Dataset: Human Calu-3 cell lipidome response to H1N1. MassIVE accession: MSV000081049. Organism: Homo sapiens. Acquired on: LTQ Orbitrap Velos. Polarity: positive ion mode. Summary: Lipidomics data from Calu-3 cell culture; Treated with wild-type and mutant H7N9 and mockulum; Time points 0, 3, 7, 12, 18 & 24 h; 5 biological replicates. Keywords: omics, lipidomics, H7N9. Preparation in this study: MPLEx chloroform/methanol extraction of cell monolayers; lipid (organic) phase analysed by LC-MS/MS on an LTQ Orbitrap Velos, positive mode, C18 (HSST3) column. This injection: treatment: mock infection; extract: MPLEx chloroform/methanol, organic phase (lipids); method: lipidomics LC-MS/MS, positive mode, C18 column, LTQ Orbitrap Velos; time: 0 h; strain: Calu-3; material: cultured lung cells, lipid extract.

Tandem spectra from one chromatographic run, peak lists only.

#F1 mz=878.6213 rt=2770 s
m/z	Rel. Int.
184.1567	12
601.5506	15
618.7168	74
793.6113	100
818.4736	10
819.7465	81
820.6589	10
821.5344	12
836.7598	10
860.7505	16

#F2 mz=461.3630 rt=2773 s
m/z	Rel. Int.
85.0938	11
99.0790	17
141.0683	49
149.0270	7
155.0899	53
288.0700	6
289.1132	100
303.0718	96
307.1437	29
321.2003	18

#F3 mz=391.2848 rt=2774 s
m/z	Rel. Int.
149.1076	54
245.2520	18
251.1035	20
279.2582	39
303.2722	23
314.0461	29
336.0994	32
359.1538	37
364.1346	26
373.4118	100

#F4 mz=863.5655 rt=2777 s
m/z	Rel. Int.
477.2428	60
494.4564	27
519.5345	44
523.4800	71
537.6794	28
603.7330	28
786.7711	35
787.7802	44
789.5898	26
845.6096	100

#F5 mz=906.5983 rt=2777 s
m/z	Rel. Int.
286.9528	100
355.1937	27
429.1104	37
627.6279	35
649.5860	17
825.6530	47
846.7249	43
847.7412	37
888.7031	66
889.6702	55

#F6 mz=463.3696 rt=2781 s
m/z	Rel. Int.
141.1528	22
289.1390	31
290.1689	55
291.2147	50
304.1512	43
305.2027	48
308.2478	22
445.4875	35
446.1231	35
463.3647	100

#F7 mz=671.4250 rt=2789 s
m/z	Rel. Int.
396.2389	27
415.2689	35
573.4917	27
611.8897	55
612.6741	94
613.5023	75
615.3937	50
639.1726	30
653.5874	100
654.5172	33

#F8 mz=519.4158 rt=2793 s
m/z	Rel. Int.
208.0883	16
253.3016	13
284.2838	10
333.0526	9
345.1461	16
393.1169	10
401.4501	16
417.2838	11
487.5945	14
501.5932	100

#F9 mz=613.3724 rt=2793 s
m/z	Rel. Int.
444.1805	9
445.1840	9
499.2400	6
500.2431	46
501.2460	100
556.3057	6
557.3083	27

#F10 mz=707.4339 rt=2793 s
m/z	Rel. Int.
97.0761	93
184.0730	100
185.0768	20
186.0776	12

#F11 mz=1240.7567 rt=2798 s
m/z	Rel. Int.
435.4062	12
537.3196	16
627.5840	58
671.2509	16
949.4463	100
950.0579	39
980.3521	39
1152.8279	14
1222.0243	27
1222.8884	41

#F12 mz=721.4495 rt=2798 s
m/z	Rel. Int.
183.9958	100
184.9781	15
341.2289	8
343.1389	7
535.5781	6
536.6007	37
661.5048	4
663.8501	5
703.6466	16
704.3939	5

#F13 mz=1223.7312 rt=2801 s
m/z	Rel. Int.
499.3227	48
500.3754	34
501.5912	20
555.8705	37
557.3636	18
597.3878	14
611.5052	90
612.5700	100
613.5446	35
901.7948	18

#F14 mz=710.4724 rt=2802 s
m/z	Rel. Int.
100.0874	6
100.1123	100
184.0732	11
443.1780	4
499.2397	98
555.3019	84
611.3647	24

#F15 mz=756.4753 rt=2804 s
m/z	Rel. Int.
184.1129	54
611.4342	31
612.6706	7
673.3807	21
675.3584	100
697.6615	13
698.5250	7
738.5308	46
739.4275	14
740.3009	7

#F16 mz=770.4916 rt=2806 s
m/z	Rel. Int.
184.0527	100
185.1242	41
459.2987	34
465.2595	30
466.2099	31
504.4143	42
589.2839	48
599.2153	43
711.5857	37
753.8008	62

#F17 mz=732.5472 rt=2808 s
m/z	Rel. Int.
184.0045	100
185.1255	30
186.0712	10
456.3826	10
615.4127	9
616.3655	12
672.2921	11
673.3497	26
675.3936	16
715.4811	16

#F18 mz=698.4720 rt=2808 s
m/z	Rel. Int.
184.0729	11
191.1427	4
387.0956	4
443.1755	18
499.2401	100
555.3013	24

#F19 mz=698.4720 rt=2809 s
m/z	Rel. Int.
529.9458	28
581.5739	100
596.4603	56
600.7375	32
639.5555	27
643.6883	49
656.4635	24
662.6742	25
679.7102	35
682.0268	71

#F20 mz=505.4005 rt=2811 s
m/z	Rel. Int.
237.0439	21
386.3211	20
428.0822	20
429.3633	29
445.3825	50
447.2059	18
487.4077	100
488.4310	78
489.1950	98
495.8532	18

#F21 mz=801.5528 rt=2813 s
m/z	Rel. Int.
184.0558	65
364.2740	82
555.4720	52
651.4232	45
703.6113	77
738.6370	100
741.2501	78
742.3425	92
783.8282	78
784.5291	93

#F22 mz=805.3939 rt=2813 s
m/z	Rel. Int.
116.9680	10
125.0000	6
184.0731	100
185.0764	14
195.0358	15
222.0126	4

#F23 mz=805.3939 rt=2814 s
m/z	Rel. Int.
184.0857	100
194.9694	35
345.4154	30
552.4383	37
564.3857	58
704.6426	52
718.5609	30
729.5277	43
776.9474	57
787.6624	41

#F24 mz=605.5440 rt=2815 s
m/z	Rel. Int.
149.1420	27
246.2975	13
247.2487	25
264.2166	20
265.2437	100
266.3063	21
320.3071	46
322.3491	16
531.6572	20
549.6577	19

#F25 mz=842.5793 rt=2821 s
m/z	Rel. Int.
286.9330	18
512.5015	17
635.5833	28
659.5870	16
744.5698	15
783.5525	15
814.6205	15
824.5370	100
825.4192	22
832.6575	34

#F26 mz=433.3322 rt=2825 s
m/z	Rel. Int.
98.9842	100
149.0231	5
208.9529	19
210.9498	25
320.9188	3
322.9155	3

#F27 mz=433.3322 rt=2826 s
m/z	Rel. Int.
127.0768	3
209.0074	8
210.9525	8
275.1866	5
318.9716	12
320.9271	100
321.9055	12
322.8764	74
323.9330	8
415.4083	7

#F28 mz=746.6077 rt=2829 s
m/z	Rel. Int.
184.0939	100
376.4360	30
461.0965	31
588.7745	23
649.6666	35
687.3733	29
716.2974	25
717.1429	18
728.5299	55
729.6167	15

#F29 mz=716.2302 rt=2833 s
m/z	Rel. Int.
184.0308	53
375.2736	7
390.3638	6
421.3548	9
487.2979	7
646.6807	7
655.3838	10
656.5250	100
697.6599	41
698.5590	15

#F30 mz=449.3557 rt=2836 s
m/z	Rel. Int.
141.1671	60
142.1793	57
143.1214	11
289.1243	30
290.2247	100
291.2353	79
308.2629	16
309.2961	26
431.3429	37
432.3039	9

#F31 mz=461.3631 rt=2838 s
m/z	Rel. Int.
85.1080	11
99.0542	16
113.1436	7
141.0980	47
148.9673	11
155.1259	52
289.1175	100
303.1194	83
307.1691	27
321.2125	17

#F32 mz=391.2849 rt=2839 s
m/z	Rel. Int.
113.1046	29
148.9207	75
167.0713	9
251.0076	4
261.2274	20
279.1410	100
321.6862	4
373.3920	7

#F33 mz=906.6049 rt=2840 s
m/z	Rel. Int.
97.8737	4
144.0410	4
184.0731	46
227.9356	4
238.2677	4
250.2814	4
286.9900	100
379.0424	4
440.3737	4
883.3483	4

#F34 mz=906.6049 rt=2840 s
m/z	Rel. Int.
286.9350	100
355.0542	17
429.1207	16
628.3212	16
650.5502	12
745.5396	9
821.6475	16
847.7048	40
888.7211	24
889.7192	12

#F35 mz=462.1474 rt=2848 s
m/z	Rel. Int.
149.0446	24
150.0437	6
167.0547	5
341.0140	23
342.0176	54
359.0272	31
360.0283	100
368.7035	5
430.0869	31
445.1191	5

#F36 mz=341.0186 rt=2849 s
m/z	Rel. Int.
91.0574	1
324.9865	39
341.0179	100

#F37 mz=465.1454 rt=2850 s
m/z	Rel. Int.
149.0449	40
151.0414	18
167.0549	10
341.0050	18
342.0158	16
343.0149	28
344.0154	52
360.0280	19
361.0263	51
362.0266	100

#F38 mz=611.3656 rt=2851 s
m/z	Rel. Int.
320.2094	3
423.2555	4
487.4207	5
499.3101	18
535.5314	8
551.3023	4
553.3807	4
555.3953	100

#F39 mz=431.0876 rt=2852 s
m/z	Rel. Int.
98.9843	14
149.0449	23
151.0416	9
341.0177	10
342.0179	7
343.0157	54
359.0285	17
360.0293	15
361.0264	100
431.0868	27

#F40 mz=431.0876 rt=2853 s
m/z	Rel. Int.
318.8564	3
320.9687	7
341.0028	15
342.0053	15
342.9892	100
361.1049	3

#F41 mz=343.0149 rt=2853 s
m/z	Rel. Int.
161.1183	1
210.0903	1
325.0448	2
326.9387	22
327.9884	3
343.0134	100

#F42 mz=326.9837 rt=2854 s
m/z	Rel. Int.
310.9644	1
311.9599	1
326.9847	100

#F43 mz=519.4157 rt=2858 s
m/z	Rel. Int.
393.4009	10
443.4408	10
458.2966	12
459.3666	36
461.4730	11
463.4710	10
483.3862	15
491.2762	10
501.3824	100
502.4172	35

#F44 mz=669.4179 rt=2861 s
m/z	Rel. Int.
250.3107	85
251.2576	31
311.3828	21
415.4903	17
490.5585	17
491.5827	33
507.6719	100
545.5497	23
614.5115	19
651.5735	64

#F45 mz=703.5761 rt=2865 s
m/z	Rel. Int.
184.0356	100
227.2421	7
366.2982	9
518.2695	20
533.5571	12
571.4812	19
605.3365	17
676.0453	8
685.7944	93
687.0580	10

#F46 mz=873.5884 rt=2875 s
m/z	Rel. Int.
283.0014	100
583.9581	14
591.7315	66
613.6244	82
621.5159	12
631.8162	20
786.5465	21
841.7856	30
855.6309	15
856.5698	12

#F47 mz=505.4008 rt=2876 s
m/z	Rel. Int.
348.4195	8
377.4379	12
397.3481	8
445.4351	11
470.7286	9
476.1430	13
487.5454	89
488.4327	100
496.3472	17
497.3445	13

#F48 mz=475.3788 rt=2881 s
m/z	Rel. Int.
99.0982	21
141.0616	60
155.0105	55
169.0244	28
289.1013	100
303.0324	75
307.2194	49
317.1441	61
321.2364	38
335.3119	33

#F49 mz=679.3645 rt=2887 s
m/z	Rel. Int.
261.2193	9
437.3840	13
567.4684	18
578.3790	11
605.6030	10
620.6399	13
623.4291	100
635.7943	12
661.7982	12
666.4203	25

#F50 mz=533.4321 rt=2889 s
m/z	Rel. Int.
153.1385	5
335.2410	5
389.2470	5
476.6814	8
481.5168	6
503.3208	7
515.5012	52
516.5077	24
525.0118	26
533.4354	100

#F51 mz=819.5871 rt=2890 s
m/z	Rel. Int.
455.2908	6
617.4682	6
636.6046	33
732.5981	9
748.7646	6
760.6055	11
763.4904	9
788.8079	9
801.6349	25
819.5907	100

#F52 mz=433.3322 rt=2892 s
m/z	Rel. Int.
98.9843	100
149.0233	3
208.9532	21
210.9500	31
212.9464	4
320.9193	7
322.9164	5
363.0237	5

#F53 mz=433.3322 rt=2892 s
m/z	Rel. Int.
147.1642	7
321.0215	12
321.9736	13
322.9096	6
343.0859	41
344.1047	37
345.1241	100
402.6893	7
415.2975	8
416.3876	6

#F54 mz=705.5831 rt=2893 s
m/z	Rel. Int.
184.0733	100
185.0769	25
186.0776	11

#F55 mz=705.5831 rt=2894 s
m/z	Rel. Int.
184.0024	100
185.0117	30
185.9836	12
687.6183	17

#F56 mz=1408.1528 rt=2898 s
m/z	Rel. Int.
703.7433	82
704.6742	100
705.6313	32
717.6775	4
718.6743	4
886.7469	44
887.7415	77
888.7261	29

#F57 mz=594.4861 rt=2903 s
m/z	Rel. Int.
184.0421	7
252.2376	6
376.3210	7
390.3248	8
400.2235	11
517.4600	17
552.3204	5
576.7462	14
585.6593	15
594.4775	100

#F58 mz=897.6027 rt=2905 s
m/z	Rel. Int.
282.9938	27
637.7115	100
667.7513	22
765.5363	24
799.4232	23
837.6910	54
841.7656	31
861.8470	26
879.5530	41
882.6055	19

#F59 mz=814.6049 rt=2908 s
m/z	Rel. Int.
184.0928	19
596.4226	24
631.5111	78
686.3447	20
702.7080	25
716.6698	100
754.4882	19
755.5283	51
796.8870	65
798.6333	25

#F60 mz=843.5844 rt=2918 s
m/z	Rel. Int.
727.1875	33
731.5723	30
736.2772	36
741.9504	28
745.4601	56
783.7186	65
784.7186	38
787.6187	87
824.8357	30
825.7456	100

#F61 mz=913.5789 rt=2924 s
m/z	Rel. Int.
184.0731	40
283.0186	100
284.0219	26
285.0234	14
295.2426	19
313.2519	20
341.3044	50
369.2777	41
631.5564	21
653.5400	18

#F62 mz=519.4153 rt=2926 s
m/z	Rel. Int.
237.0943	76
264.3335	22
367.1638	35
385.2578	56
413.2543	51
452.5219	23
463.1124	42
501.4355	55
502.4439	48
504.3159	100

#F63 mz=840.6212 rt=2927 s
m/z	Rel. Int.
184.0532	39
655.7074	64
698.3535	29
728.4550	30
742.5437	32
766.7792	35
781.5491	49
797.5187	28
822.7207	100
823.6781	93

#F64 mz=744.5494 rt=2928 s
m/z	Rel. Int.
184.0261	100
463.1595	17
485.6944	18
617.5292	14
621.0839	9
684.6455	18
686.5325	21
702.3652	10
725.6488	24
726.6311	16

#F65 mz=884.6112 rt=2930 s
m/z	Rel. Int.
184.0500	100
269.1824	18
602.7880	18
630.6132	16
723.6393	23
737.7540	29
783.6788	16
824.5771	24
825.5967	19
866.6693	54

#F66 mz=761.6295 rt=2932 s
m/z	Rel. Int.
184.0111	100
184.9946	14
576.5913	18
663.5491	17
703.7156	17
743.7234	13

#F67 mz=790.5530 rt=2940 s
m/z	Rel. Int.
184.1676	38
496.3633	7
506.4246	8
690.5087	10
692.6398	100
731.5863	20
734.9573	7
748.3773	6
773.1198	8
774.8448	6

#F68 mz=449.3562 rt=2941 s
m/z	Rel. Int.
290.1210	38
371.2179	40
387.3799	52
392.3378	45
393.1392	100
403.4264	39
431.4324	68
432.3487	33
436.1702	42
440.4869	33

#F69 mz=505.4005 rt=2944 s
m/z	Rel. Int.
337.2791	15
363.3550	23
407.1571	17
418.6992	13
445.4053	12
447.3541	27
487.4908	100
488.3516	42
489.2336	20
496.1948	63

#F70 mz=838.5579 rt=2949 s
m/z	Rel. Int.
184.1164	10
578.1000	9
651.7018	5
653.6172	100
740.6903	14
751.6088	6
753.7700	6
778.7141	7
779.6888	28
820.6868	26

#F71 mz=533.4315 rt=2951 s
m/z	Rel. Int.
227.1265	40
232.1049	36
267.3371	74
393.2904	40
473.9409	97
497.5002	43
505.7288	58
515.4095	98
516.2803	100
524.2621	47

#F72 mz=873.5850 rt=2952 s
m/z	Rel. Int.
282.9870	58
589.2404	13
590.2618	14
591.6348	43
613.6718	100
688.6552	37
775.5529	15
786.6234	63
787.4238	19
855.5022	27

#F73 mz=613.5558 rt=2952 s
m/z	Rel. Int.
171.0342	10
199.1425	9
203.1631	22
269.1851	100
271.2506	18
287.2592	26
309.2660	26
327.3411	17
381.4368	13
557.4061	13

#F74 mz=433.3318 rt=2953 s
m/z	Rel. Int.
98.9843	100
149.0232	6
208.9530	19
210.9499	26
212.9468	4
320.9198	4

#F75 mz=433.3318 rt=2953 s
m/z	Rel. Int.
208.8837	24
210.9613	17
289.2206	30
319.0388	22
320.9731	100
321.9694	16
322.9363	61
323.9636	19
344.9834	28
345.9344	12

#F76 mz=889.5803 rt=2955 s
m/z	Rel. Int.
633.3758	13
660.5939	12
661.8058	9
725.5967	17
727.6635	25
802.5962	20
804.6157	100
829.6117	21
871.5321	47
872.6338	9

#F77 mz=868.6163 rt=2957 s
m/z	Rel. Int.
184.0731	100
207.9977	26
297.8274	7
413.3193	7
520.1440	7
542.4815	12
572.0601	8
661.6053	11
688.7740	6
688.9150	7

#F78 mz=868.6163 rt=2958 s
m/z	Rel. Int.
604.4855	30
683.7234	42
685.5112	100
770.7258	44
781.7094	38
808.6293	36
809.6508	63
824.9312	59
850.6212	32
851.6056	43

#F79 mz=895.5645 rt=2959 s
m/z	Rel. Int.
282.9586	37
613.5691	100
635.5381	86
653.5985	13

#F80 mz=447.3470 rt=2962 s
m/z	Rel. Int.
85.1210	11
99.0949	12
141.1028	61
148.9972	4
289.0849	100
307.2247	27

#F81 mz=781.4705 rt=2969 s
m/z	Rel. Int.
600.8718	15
601.6584	100
603.5399	12
614.6215	10
619.7418	47
683.9557	11
722.7886	19
745.3617	14
761.5370	11
763.5623	26

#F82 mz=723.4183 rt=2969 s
m/z	Rel. Int.
171.0804	100
184.0731	19
461.1870	3
517.2501	14
573.3118	16
611.2921	4
629.3741	7
667.3545	4

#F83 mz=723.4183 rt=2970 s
m/z	Rel. Int.
573.3392	23
611.4432	3
625.6335	3
629.3920	73
665.6631	3
667.3854	100
668.2589	5
693.9800	4
705.5515	3
706.5134	9

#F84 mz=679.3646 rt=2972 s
m/z	Rel. Int.
184.0393	62
185.0912	18
353.2698	7
581.6566	7
607.5726	6
623.4491	93
650.3240	6
661.4850	100
662.5070	89
670.9081	17

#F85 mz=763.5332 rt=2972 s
m/z	Rel. Int.
184.0731	68
185.0767	11
325.1592	7
578.5215	12
665.4556	100

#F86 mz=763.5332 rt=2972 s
m/z	Rel. Int.
184.0438	8
577.5927	11
578.5667	96
665.5239	100

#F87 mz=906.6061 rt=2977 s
m/z	Rel. Int.
290.9651	11
429.1631	23
721.4698	16
783.5111	12
786.7002	12
819.6620	19
846.6903	25
847.6780	100
848.5492	11
888.8198	51

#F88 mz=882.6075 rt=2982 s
m/z	Rel. Int.
184.0370	21
306.0220	17
359.9741	15
504.5143	14
526.5999	15
621.6099	16
784.4517	17
795.6345	100
823.7823	19
864.6633	83

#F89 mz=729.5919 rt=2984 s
m/z	Rel. Int.
184.0185	100
545.6372	6
546.5955	8
669.5637	16
670.5637	36
671.4752	44
711.7339	11
712.8026	4

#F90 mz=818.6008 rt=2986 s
m/z	Rel. Int.
184.0776	100
258.2231	26
633.7229	21
635.4169	34
717.6511	44
720.6110	33
759.5259	77
775.5854	19
784.0929	19
800.6714	25

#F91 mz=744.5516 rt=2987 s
m/z	Rel. Int.
183.9859	100
184.9574	11
685.4937	5
686.4663	15
727.3914	5

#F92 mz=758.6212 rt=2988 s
m/z	Rel. Int.
184.0080	29
185.0058	3
520.6085	9
538.5697	10
682.6284	98
700.5695	100

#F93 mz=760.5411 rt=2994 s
m/z	Rel. Int.
183.9915	100
324.3428	14
339.2786	6
522.4839	6
540.6000	5
575.5526	9
683.6101	8
684.6104	69
701.6761	19
702.6067	64

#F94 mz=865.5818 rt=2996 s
m/z	Rel. Int.
522.0405	46
525.1985	47
649.5238	100
652.4620	50
779.6256	47
805.8171	44
807.7286	52
847.9362	62
848.6376	73
859.7189	48

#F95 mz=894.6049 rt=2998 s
m/z	Rel. Int.
462.4356	33
682.6305	34
709.5806	42
796.9026	61
819.8562	53
834.7690	81
835.6879	43
843.5824	86
865.0206	39
876.7209	100

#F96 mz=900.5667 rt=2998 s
m/z	Rel. Int.
95.0861	8
184.0732	100
203.0506	5
245.2770	5
265.0085	9
283.0189	97
284.0231	18
337.9837	5
341.3045	7
534.2715	4

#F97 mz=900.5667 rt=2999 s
m/z	Rel. Int.
283.0494	71
284.0090	9
618.7166	18
639.6547	25
640.6666	100
715.7795	6
754.8082	6
826.3346	7
882.7179	18
883.5504	8

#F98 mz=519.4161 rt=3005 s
m/z	Rel. Int.
239.1997	100
291.1124	46
392.4096	59
426.3968	87
443.6604	27
462.1231	41
463.2841	70
502.5637	69
504.3246	68

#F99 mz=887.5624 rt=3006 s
m/z	Rel. Int.
282.9741	100
605.5668	38
627.5619	39
645.6382	7

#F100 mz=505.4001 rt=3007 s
m/z	Rel. Int.
223.0313	26
267.0909	23
283.0250	36
411.4418	50
451.3392	32
469.5026	25
483.6655	25
487.4884	91
488.4394	100
496.8647	29

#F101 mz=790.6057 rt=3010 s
m/z	Rel. Int.
184.0500	9
262.2732	38
408.3910	6
490.4948	5
605.9575	5
610.7331	100
612.6851	17
628.7246	48
692.6891	28
772.6218	16

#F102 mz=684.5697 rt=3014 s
m/z	Rel. Int.
252.2685	9
253.2723	11
264.2685	92
265.2720	100
266.2753	35
282.2791	9
283.2828	10
504.5065	5
506.5206	6
522.5156	5

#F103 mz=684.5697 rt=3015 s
m/z	Rel. Int.
264.2575	48
265.2306	55
266.2425	22
429.0693	20
502.5764	23
503.5522	53
504.5416	100
505.5209	9
521.5457	15
522.5478	28

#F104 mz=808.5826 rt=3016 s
m/z	Rel. Int.
183.9896	100
185.0479	8
221.9521	12
542.2513	5
587.7267	4
707.5610	9
749.6084	9
808.5922	22

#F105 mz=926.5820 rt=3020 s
m/z	Rel. Int.
342.2071	6
383.2255	15
581.5190	7
662.5154	8
666.5699	100
667.6342	15
732.6256	30
827.5753	13
869.4001	7
908.6270	13

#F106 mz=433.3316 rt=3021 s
m/z	Rel. Int.
98.9843	100
149.0232	4
208.9529	23
210.9500	33
212.9470	3
320.9187	6
322.9158	4

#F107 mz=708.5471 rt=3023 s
m/z	Rel. Int.
184.0732	100
185.0769	26
186.0776	13

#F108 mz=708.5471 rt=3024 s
m/z	Rel. Int.
184.0347	100
185.0273	35
186.0051	19
690.8069	3

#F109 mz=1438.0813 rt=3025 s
m/z	Rel. Int.
705.6542	38
706.5970	68
720.6146	10
732.6025	100
733.6145	18
746.6301	12
889.6230	4
915.6350	48
916.6608	18

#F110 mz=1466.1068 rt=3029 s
m/z	Rel. Int.
732.6721	92
733.6077	100
734.5698	22
746.6357	13
747.6298	16
748.6734	4
915.6631	5
916.6779	7
1406.1063	4

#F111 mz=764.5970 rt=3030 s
m/z	Rel. Int.
184.0225	83
524.3768	10
579.5905	12
584.6371	3
623.5632	89
666.4944	100
705.6038	3
706.6724	5
746.6943	6

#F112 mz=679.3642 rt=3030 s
m/z	Rel. Int.
183.9895	100
185.0294	16
255.2983	11
567.4383	3
623.4348	14
661.5345	23
662.5178	33

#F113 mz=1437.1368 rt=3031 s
m/z	Rel. Int.
703.6273	4
704.7505	4
705.6456	73
706.6136	3
719.7792	4
732.5967	98
733.6381	9
746.7195	10
915.6636	100
916.7571	8

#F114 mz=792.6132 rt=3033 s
m/z	Rel. Int.
183.9972	60
605.6724	7
606.6794	8
607.6639	32
609.5999	17
651.5642	16
694.5560	34
733.4845	100
734.6686	15
774.6125	12

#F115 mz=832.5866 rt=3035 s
m/z	Rel. Int.
183.9852	100
221.9387	23
463.3040	3
564.3904	6
611.5997	5
633.6135	4
731.5516	29
745.5758	17
772.5574	5
773.5458	6

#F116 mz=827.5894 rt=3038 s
m/z	Rel. Int.
104.1069	7
184.0730	100
185.0767	9
305.0075	14
305.9804	57
450.2987	5
468.1862	6
527.2574	28
708.4229	8
767.4947	9

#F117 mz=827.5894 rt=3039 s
m/z	Rel. Int.
305.0122	11
305.9560	42
450.5184	13
478.4015	24
525.3998	13
527.4100	53
727.6163	9
767.5665	100
768.7194	11
809.6267	52

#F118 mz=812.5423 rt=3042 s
m/z	Rel. Int.
184.1380	25
605.5959	16
613.7689	11
627.6309	100
629.6097	10
714.5206	42
753.6455	31
754.6722	17
769.4359	10
794.6200	26
